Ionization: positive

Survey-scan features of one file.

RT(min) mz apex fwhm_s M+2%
4.03 568.551 1.6e4 2 -
4.03 705.195 1.6e4 2 -
4.03 706.430 1.4e4 2 -
4.03 567.964 1.2e4 2 -
4.03 569.947 1.1e4 1 -
4.03 706.683 1.0e4 2 -
4.03 272.933 9.1e3 4 -
4.03 704.943 9.1e3 2 -
4.03 561.139 6.5e3 2 -
4.03 564.353 6.5e3 1 -
4.03 565.345 6.2e3 2 -
4.03 933.908 5.6e3 2 -
4.03 565.141 5.1e3 2 -
4.03 788.615 4.5e3 16 -
4.03 935.560 4.4e3 2 -
4.03 298.040 4.1e3 8 -
4.03 570.928 3.7e3 1 -
4.03 564.557 3.3e3 2 -
4.03 568.355 2.8e3 2 -
4.04 568.953 1.4e4 2 -
4.04 569.743 1.3e4 2 -
4.04 569.547 1.1e4 2 -
4.04 160.986 9.4e3 122 -
4.04 569.156 7.1e3 2 -
4.04 576.964 6.6e3 2 -
4.04 570.730 6.4e3 2 -
4.04 579.334 4.7e3 2 -
4.04 570.144 3.7e3 2 -
4.04 700.936 3.4e3 2 -
4.04 573.730 2.8e3 2 -
4.04 937.553 2.5e3 1 -
4.04 577.760 1.9e4 2 -
4.04 716.199 1.9e4 2 -
4.04 578.548 1.8e4 2 -
4.04 576.768 1.7e4 2 -
4.04 717.437 1.6e4 2 -
4.04 576.366 1.5e4 2 -
4.04 578.754 1.4e4 2 -
4.04 578.351 1.4e4 2 -
4.04 717.187 1.4e4 2 -
